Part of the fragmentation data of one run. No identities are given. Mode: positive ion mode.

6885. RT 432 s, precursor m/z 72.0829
strong (>30%): 42.0361 44.8357 56.0514 56.6242 57.4116 57.6472 64.0448 68.4760 72.0797
medium (5-30%): 40.9812 44.0506 46.0292 46.9915 47.9783 48.9823 51.0394 51.9309 54.2791 54.7782 54.9938 55.1189 56.3095

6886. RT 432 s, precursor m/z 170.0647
strong (>30%): 72.0833
medium (5-30%): 44.0506 70.0679 83.0617 124.0906
weak (<5%): 42.0342 56.0493 57.0586 68.0510 81.0453 96.0688 97.0784 109.0802

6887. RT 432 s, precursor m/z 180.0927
strong (>30%): 72.0833
medium (5-30%): 45.0354 57.0682 59.0492 60.0469 70.0656 83.0630 96.0730 124.0891
weak (<5%): 48.0163 54.9292 56.0514 56.9674 68.0534 80.0526 81.0503 85.0265 91.0062 93.0582 95.1262 97.0341 103.0539

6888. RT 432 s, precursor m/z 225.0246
strong (>30%): 70.0668 90.0182 96.0812 136.0246
medium (5-30%): 44.0524 56.0514 82.0644 82.9964 88.0239 89.0262 94.0723 97.0327 98.9861 111.0056 122.0979 124.0265 139.1318 168.0740
weak (<5%): 42.0361 53.0396 56.9674 68.0499

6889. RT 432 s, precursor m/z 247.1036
strong (>30%): 136.0656
medium (5-30%): 70.0668 84.0470 148.0649
weak (<5%): 56.0504 112.0415 116.0773 119.0379 121.0814 149.0790 190.0748 202.0776 229.0982 230.0756

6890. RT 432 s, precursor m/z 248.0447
strong (>30%): 72.0821
medium (5-30%): 70.0656 136.0656 137.0658
weak (<5%): 42.0352 44.0524 56.0504 84.0509 97.0299 98.9847 108.0450 122.0607 148.0683 149.0670 188.0631 230.0649 231.0807

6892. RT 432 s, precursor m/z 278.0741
strong (>30%): 98.9875
medium (5-30%): 85.0317 97.0299 127.0402
weak (<5%): 61.0288 69.0342 73.0290 80.9744 91.0384 109.0303 115.0470 116.0107 122.0653 145.0535

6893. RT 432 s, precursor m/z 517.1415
strong (>30%): 136.0639 348.0789
medium (5-30%): 72.0809 98.9875 170.0640
weak (<5%): 58.0480 62.9597 69.0342 80.9681 84.0445 85.0317 91.0451 97.0313 109.0333 112.0326 116.0153 127.0465 130.0564 155.0367 217.1213 314.1770 330.0869

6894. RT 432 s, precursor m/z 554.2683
strong (>30%): 310.1867
medium (5-30%): 70.0668 116.0728 136.0672 170.0548 195.1183 213.1266 231.0444 324.1240 342.1421 348.0894 439.2156
weak (<5%): 187.0757 193.2285 201.9977 203.0857 205.0190 217.0488 220.2115 224.9922 241.1674 243.0370

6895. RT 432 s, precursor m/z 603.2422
strong (>30%): 327.1317 603.2457
medium (5-30%): 241.0888 259.0993 278.9215 345.1432 374.1779 375.1790 440.9845 456.1763 585.2227
weak (<5%): 147.0798 172.0988 309.1357 310.1818 359.1997 450.1122 474.2108 554.3460 557.2185 582.5535 601.3901

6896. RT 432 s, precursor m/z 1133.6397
strong (>30%): 272.1703 470.2467 488.2596 497.2880 568.3338 569.3360 1131.2045 1131.3510 1131.4976 1131.6440
medium (5-30%): 70.0656 86.0977 226.1256 273.1682 297.1683 327.1266 371.1665 471.2408 498.2945 699.3770 1131.0721 1131.7906

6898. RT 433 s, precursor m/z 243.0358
strong (>30%): 55.0584 61.0716 69.0284 70.0656 81.0390 86.0937 91.0518 93.0718 98.9903 104.8580 112.0296 122.0747 124.0750 135.0870 139.1003 147.8973 155.8146 157.0292 180.1104 184.0777 188.0766 226.1340

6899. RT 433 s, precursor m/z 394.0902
strong (>30%): 134.0486
medium (5-30%): 69.0354 74.0256 88.0437 98.9875 116.0349 130.0548 147.0849 148.0478
weak (<5%): 81.0238 97.0299 112.0504 113.0554 137.0131 193.0859 194.0812 203.1138 217.0944 229.2343 239.0137 247.1469 304.8879

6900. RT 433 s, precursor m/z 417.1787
strong (>30%): 70.0644 155.0840 245.0788
medium (5-30%): 72.0904 84.0509 88.0463 101.0649 101.9768 116.0758 117.9121 118.9260 127.0941 130.0612 134.0534 147.1156 170.0621 187.0757 248.1067 256.1399 284.1375 298.9905 417.1738

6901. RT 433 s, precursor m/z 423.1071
strong (>30%): 72.0868 76.0243 85.0278 89.0647 97.0313 98.0320 98.9917 130.0564 131.0504 136.0639 155.9866 161.0487 170.0658 173.0459 177.0304 179.0576 180.1160 184.0700 190.0767 240.1296 247.1093 256.1039

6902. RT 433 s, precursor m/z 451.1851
strong (>30%): 126.0553 133.0659 136.0672 138.0564 186.0833 204.0984 231.0700 248.0934
medium (5-30%): 76.0243 84.0483 130.1093 137.0724 143.1589 144.0751 156.0673 168.0740 171.0477 183.9976 189.0589 230.1587 239.1224 331.1244

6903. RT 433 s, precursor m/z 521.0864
strong (>30%): 98.9875 196.9719 261.0394
medium (5-30%): 70.0726 75.9386 85.0291 86.0964 97.0272 102.0336 110.0497 125.0679 126.0568 127.0434 136.0656 141.8386 145.0552 163.0686 225.0238 245.0700 320.8683 352.0916 359.0159

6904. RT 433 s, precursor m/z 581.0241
strong (>30%): 52.9158 98.9875 146.0623 163.0722 177.0435 180.0896 196.9778 209.1364 224.0803 256.9029 261.0416 298.9006 302.9720 305.0278 320.9967 336.1197 361.0746 418.9641 461.0036 465.9929 507.1647 519.1379

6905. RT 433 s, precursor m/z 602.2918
strong (>30%): 374.1698
medium (5-30%): 54.9229 70.0644 94.9618 97.0327 112.0549 160.0391 207.0908 213.1327 223.0800 227.1009 238.8942 259.1061 261.0507 277.1125 320.9791 323.9798 325.0685 407.2331 408.2462 418.9554 489.2072

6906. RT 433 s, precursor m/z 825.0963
strong (>30%): 305.0082 565.0552 807.1976
medium (5-30%): 82.0504 277.1780 278.9333 286.0857 374.1616 402.9901 422.3538 463.3360 467.0765 545.8124 563.1426 566.1548 602.2520 624.0848 648.6522 665.1309 671.5689 672.2538 678.1185

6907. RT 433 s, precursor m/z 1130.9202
strong (>30%): 272.1703 470.2437 488.2565 497.2880 568.3271 569.3293
medium (5-30%): 86.1016 226.1277 273.1822 288.1289 353.1683 371.1800 389.1821 471.2499 489.2632 498.3039 550.3132 565.0485 570.3425 699.3585 700.3883 913.4741

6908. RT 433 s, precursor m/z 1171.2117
strong (>30%): 70.0891 272.1657 470.2376 488.2472 497.2754 568.3237 569.3427 699.3659 911.0716 1131.0626 1131.2092 1131.3651 1131.5117 1131.6346 1132.1973 1134.4824 1165.1572
medium (5-30%): 78.9562 293.9067 297.1659 371.1881 389.1765

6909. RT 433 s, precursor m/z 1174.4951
strong (>30%): 272.1727 1131.0674 1134.3499 1134.4683 1137.2107 1137.3434 1137.4902 1137.6277
medium (5-30%): 232.9603 341.7289 348.0842 349.7722 362.9678 374.2677 419.2374 470.2315 497.2754 1131.2092 1131.7622 1134.0754 1134.6245 1137.7937

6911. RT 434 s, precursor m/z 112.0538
strong (>30%): 67.0323 95.0262 112.0534
medium (5-30%): 41.9159 42.0342 43.0314 44.0161 49.9599 52.0200 55.9200 58.9531 60.0120 65.0305 65.9323 66.9001 68.0163 69.0494 71.0418 73.9095 83.0592 94.0437 99.1176

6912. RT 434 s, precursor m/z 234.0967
strong (>30%): 123.0595
medium (5-30%): 56.0514 84.0458
weak (<5%): 41.0397 78.0360 80.0514 83.0374 106.0312 112.0415

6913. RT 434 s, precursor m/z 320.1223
strong (>30%): 123.0595
medium (5-30%): 56.0483 84.0470 145.9655 191.9686
weak (<5%): 80.0526 102.0605 106.0298 111.0485 112.0430 126.0553 127.0576 130.0484 138.0614 169.0794 170.0475 177.9479 181.0679 183.0361 189.0357 233.0010 235.0133

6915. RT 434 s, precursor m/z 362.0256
strong (>30%): 112.0549
medium (5-30%): 95.0275 247.9872
weak (<5%): 69.0459 70.0668 71.0691 73.0866 86.1003 97.0327 104.1110 126.0568 130.0388 134.9613 136.0574 136.9325 138.0564 147.0815 150.0896 285.0052 301.9943 312.1775 344.2014

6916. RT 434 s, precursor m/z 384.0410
strong (>30%): 112.0549 172.0196 270.0092
medium (5-30%): 70.0691 90.0675 97.0299 105.0106 119.0134 123.0642 131.0247 136.0705 144.0734 157.0010 158.9564 180.9771 182.0905 185.7728 189.0299 216.0913 222.9898 234.1007 254.9873

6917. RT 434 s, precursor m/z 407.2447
strong (>30%): 126.0568 213.1286 310.1842 407.2416
medium (5-30%): 65.0452 70.0644 96.0523 116.0788 123.0642 136.0689 147.0815 149.0344 151.0571 167.1206 195.1183 204.9868 208.0505 224.0740 225.8636 284.9554 347.4002 373.1429

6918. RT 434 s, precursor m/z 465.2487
strong (>30%): 262.1623
medium (5-30%): 66.9863 67.9803 70.0691 72.0785 89.0289 112.0400 113.9837 118.0907 126.0553 129.0998 130.0869 138.0581 159.1691 175.1320 179.0538 186.0718 213.1369 245.1339 247.1027 310.1942 333.2145

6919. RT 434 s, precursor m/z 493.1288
strong (>30%): 112.0519 170.0640
medium (5-30%): 72.0857 129.1078 324.0659 465.2590
weak (<5%): 58.0662 70.0691 70.9708 102.0520 117.0606 166.8627 169.0703 173.0755 196.9088 199.1178 232.8273 260.0979 262.1691 262.7975 296.2702 330.9378

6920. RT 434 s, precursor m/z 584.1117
strong (>30%): 112.0534 324.0659
medium (5-30%): 170.0640
weak (<5%): 72.0821 97.0299 116.0940 147.0849 177.0398 181.8118 185.0456 193.0332 197.2422 222.0883 226.0707 231.0530 243.0502 247.9982 251.1710 259.0496 265.0258 305.0475 405.0212

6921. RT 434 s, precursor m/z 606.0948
strong (>30%): 346.0525
medium (5-30%): 112.0579 134.0339 324.0785 444.0266 584.2984
weak (<5%): 70.0691 92.9945 104.1267 141.1115 184.0662 203.0457 205.9013 231.1641 277.0657 305.0156 309.2321 310.0061 311.1330 318.0575 328.0271 344.0424

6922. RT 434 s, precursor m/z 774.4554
strong (>30%): 53.0273 80.0866 159.1177 197.1140 198.0365 201.1317 202.0976 205.1256 223.0549 226.0939 238.7531 296.1734 313.8981 314.1746 346.0603 355.0645 362.7322 444.0266 507.7124 585.3519 641.0507 739.9434

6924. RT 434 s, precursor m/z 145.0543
strong (>30%): 62.9296
medium (5-30%): 46.9819 58.0652 69.0004 81.0491 100.0882 103.9605 121.9691 131.9675 142.1753
weak (<5%): 43.0195 44.0487 44.9836 49.9350 50.9261 54.0505 57.9389 58.9844 60.9915 62.0896 63.8999 70.0656

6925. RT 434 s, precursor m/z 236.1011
strong (>30%): 72.0821 123.0565 124.0625
medium (5-30%): 43.0204 56.0504 57.0353 58.0652 62.9296 70.0656 80.0501 82.0288 84.0844 85.0485 86.0455 102.0634 125.0648 129.1078 148.1128 150.1328 153.8700 157.0821 181.8669

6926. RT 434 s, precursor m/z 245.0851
strong (>30%): 68.0522 70.0656 80.0527 84.0484 112.0535 113.0539 142.0379
medium (5-30%): 72.0761 87.0326 88.0424 92.0429 102.9713 108.0465 109.0656 110.0232 110.8680 114.0423 123.0596 125.0003 130.0485 144.0010 153.1196

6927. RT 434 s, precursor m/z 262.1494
strong (>30%): 84.0819 86.0990 158.9547 184.9712
medium (5-30%): 56.0504 60.0828 69.0354 71.0726 78.9874 98.9875 142.0329 166.0686 166.9572 202.9817
weak (<5%): 46.0645 70.0386 85.0810 93.0637 96.0840 99.9912 110.0718 112.0817

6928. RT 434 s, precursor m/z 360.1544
strong (>30%): 70.0680
medium (5-30%): 84.0496 88.0411 181.1039 185.0954 194.0832 213.0938 245.1141
weak (<5%): 44.9157 85.0239 86.1029 97.0258 102.0592 109.0333 113.0733 115.8670 127.0434 130.1094 134.0502 137.0658 145.0518 148.0683

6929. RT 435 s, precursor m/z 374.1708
strong (>30%): 70.0680 199.1099
medium (5-30%): 84.0484 213.0918 227.1179 241.0911 259.1017
weak (<5%): 46.0664 53.0427 71.0667 102.0549 129.1094 130.0565 136.0689 148.0666 195.0870 223.0759 246.1339 277.1126 287.1422 329.1736 356.1539

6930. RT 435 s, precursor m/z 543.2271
strong (>30%): 120.9701 185.0457 283.0324 374.1754
medium (5-30%): 70.0656 72.0845 123.0580 136.0689 158.9140 170.0695 199.1139 227.1158 380.9997 429.0579
weak (<5%): 40.9165 84.0831 95.0563 137.0675 140.0817 143.9099 148.0666 165.9980

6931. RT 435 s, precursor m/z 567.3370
strong (>30%): 310.1819
medium (5-30%): 70.0668 129.1046 177.0343 195.1184 213.1246 226.1595 305.0157 323.2139 337.1951 355.2103 374.1726 421.0898 438.1031 438.2855 452.2617 550.1486
weak (<5%): 149.0430 162.0205 164.1562 170.0365 181.1133

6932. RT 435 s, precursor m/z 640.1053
strong (>30%): 97.0286 310.1819 405.0213 531.2834 567.3293
medium (5-30%): 173.0460 196.9523 213.1287 234.8152 257.1306 271.1351 272.0198 274.9948 276.1566 277.1173 307.0415 309.0147 315.3291 337.2003 354.4320 355.2103 356.0425

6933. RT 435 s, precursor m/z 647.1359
strong (>30%): 112.0520 324.0710
medium (5-30%): 70.0538 97.0341 136.0427 165.1282 173.0867 253.0119 272.9988 274.1006 283.0300 302.9232 316.1407 329.2348 343.9148 346.0474 348.0817 387.0089 390.2254 399.0896 430.1211 436.8450

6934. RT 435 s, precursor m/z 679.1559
strong (>30%): 348.0817 428.0571 500.0750 539.0960 540.0786
medium (5-30%): 72.0833 123.0627 136.0656 222.1282 228.0784 235.0801 311.0661 316.1232 387.1554 388.1737 389.1628 415.0468 486.2278 487.2479 661.1609 662.1298 679.1622

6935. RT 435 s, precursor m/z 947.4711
strong (>30%): 235.0758 348.0895 428.0571 500.0876 539.1025 540.0819 565.0687 678.9168
medium (5-30%): 83.8719 118.9046 122.1461 167.8354 221.7408 244.1711 262.0168 294.0008 302.7177 312.3440 312.9528 316.1357 318.8702 356.4032

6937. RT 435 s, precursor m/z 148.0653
strong (>30%): 56.0514 84.0483
medium (5-30%): 41.0389 46.9963 58.0662 74.0074 85.0498 102.0038 106.9144
weak (<5%): 40.0269 42.0425 43.0204 44.0543 47.9559 59.0740 60.9904 61.9390 64.9285 88.0253 92.0631 103.0540 125.9969

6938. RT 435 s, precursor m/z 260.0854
strong (>30%): 72.0809 84.0483 87.1113 98.9777 104.1081 105.1129 124.0938 157.0468 168.0704
medium (5-30%): 56.0451 57.0363 69.0693 70.0703 81.0365 83.0630 85.0304 86.0964 96.0482 97.0341 111.0589 127.0086 130.0453

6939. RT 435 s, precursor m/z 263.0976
strong (>30%): 84.0471 88.0411
medium (5-30%): 70.0280 74.0256 85.0874 86.1003 87.1034 97.0410 98.9777 102.0592 116.0410 130.0533 134.0453 136.0476 148.0649 181.0660 182.0450 184.9731 185.9741
weak (<5%): 41.0398 44.0496 45.9921

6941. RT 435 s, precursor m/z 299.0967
strong (>30%): 84.0458 136.9326
medium (5-30%): 70.0668 98.9735 102.0606 111.0737 124.0891 127.1432 130.0565 131.0376 148.0683 150.1121 152.0346 153.0779 166.0740 168.0722 169.8698 170.0402 178.0717 183.0799 196.9601 214.0776

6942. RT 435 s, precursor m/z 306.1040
strong (>30%): 84.0432 88.0424 102.0563 130.0517 131.0472 148.0598 164.0410 185.0629
medium (5-30%): 46.0702 70.0315 74.0099 83.0618 85.0421 113.0375 136.0443 153.0726 177.0380 181.0622 186.0335 197.0607 203.0738 243.0546

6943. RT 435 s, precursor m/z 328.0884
strong (>30%): 57.0735 70.0291 88.0385 98.9847 130.0501 138.0598 140.1183 148.0683 152.0433 156.0779 170.0439 199.0405 285.0741 311.0686
medium (5-30%): 50.8960 84.0819 111.0841 128.0020 129.0599 131.0537 142.0815 147.1190

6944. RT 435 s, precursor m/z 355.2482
strong (>30%): 84.0806
medium (5-30%): 45.0137 62.0442 72.0845 93.1030 116.0683 123.0331 136.9227 155.1103 156.0692 170.0695 204.0462 209.1020 209.8912 217.1089 240.0709 285.0836 285.9147 287.7212 287.9119 343.9225 355.2447

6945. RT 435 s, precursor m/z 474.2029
strong (>30%): 70.0691 74.0619 84.0819 123.0627 127.0893 136.0656 161.0970 187.0892 189.0938 341.1551 352.2051 360.1433
medium (5-30%): 73.0074 112.0549 116.0456 124.1564 155.0875 171.0882 173.0534 196.8004 212.0979 213.0938

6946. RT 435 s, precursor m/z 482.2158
strong (>30%): 112.0535 126.0616 133.0627 199.1178 204.0944 336.1662 362.0233 464.2018 466.0173
medium (5-30%): 87.0588 111.0308 123.0611 137.1382 138.0647 141.1082 158.1601 171.1158 173.1348 179.0557 184.8297 186.0891 197.0627

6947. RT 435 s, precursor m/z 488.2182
strong (>30%): 70.0668 101.0734 126.0569 145.0620 148.0649 156.0744 170.1135 176.8062 192.0446 199.1079 213.1000 219.0037 231.1150 243.0393 244.1030 245.0921 277.9554 285.1263 313.1566 314.1248 318.1404 470.2499

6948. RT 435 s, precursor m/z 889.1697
strong (>30%): 542.0760 629.0522 889.1639
medium (5-30%): 116.1410 237.1965 282.1960 309.0938 319.1087 322.1813 348.0817 423.4492 428.0512 433.1371 451.3476 453.2485 475.5217 488.2597 524.0906 538.7371 540.4346 548.5477 628.0692

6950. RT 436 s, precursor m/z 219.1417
strong (>30%): 84.0832
medium (5-30%): 45.0505 45.9216 67.0542 69.9057 70.0550 72.0869 85.0291 98.9819 110.0674 118.9092 120.0891 120.9701 128.0767 130.0693 134.0226 136.9326 148.1128 156.0692 158.0029 173.0756 191.0934

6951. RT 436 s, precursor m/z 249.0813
strong (>30%): 70.0327 72.0833 88.0411
medium (5-30%): 43.0176 44.0506 46.0312 73.0867 74.0268 82.0339 82.8813 84.0819 97.0424 98.0209 99.0589 116.0411 124.0406 126.0254 134.0535 136.0673 139.0523 143.0480 150.0209

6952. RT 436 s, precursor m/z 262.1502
strong (>30%): 84.0844 86.0964 184.9712
medium (5-30%): 70.0656 71.0774 98.9861 112.0773 128.0497 129.1078 130.0870 158.9565 166.9609 202.9777 244.0504
weak (<5%): 56.0525 57.0268 60.0818 82.0925 85.0823 87.0339 88.0451 97.0494

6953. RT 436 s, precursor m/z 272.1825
strong (>30%): 70.0668
medium (5-30%): 72.0845 75.0265 112.0907 116.0729 158.0983 175.1228 184.9731 195.1263 213.1308 255.1535 272.1821
weak (<5%): 60.0567 98.0641 100.0784 107.0510 151.0606 152.0745 178.9994 181.9939 196.0992 238.1326

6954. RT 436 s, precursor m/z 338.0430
strong (>30%): 70.0727 126.0727 155.0980 204.0403 226.2483
medium (5-30%): 46.0664 49.9658 59.0503 60.0491 84.0832 94.0547 97.0341 101.0678 104.1124 108.0027 113.0420 113.8983 127.0514 128.0402 131.0746 136.0411 138.0548

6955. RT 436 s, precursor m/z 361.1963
strong (>30%): 53.9163 60.0524 70.0656 88.0240 107.0554 115.0893 116.0925 126.0585 128.0386 129.1031 136.0706 136.9129 141.0748 157.1085 175.1284 198.9533 252.1074 265.1083 296.1059 297.0982 326.1566 361.2003

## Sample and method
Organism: Homo sapiens
Instrument: ABI Sciex 6600 TripleTOF
Sample: genotype: YEATS7 knockdown; material: breast cancer cells; strain: MCF-7; chromatography: Reversed phase; ACQUITY UPLC BEH Amide (100 x 2.1mm,1.7um)
Title: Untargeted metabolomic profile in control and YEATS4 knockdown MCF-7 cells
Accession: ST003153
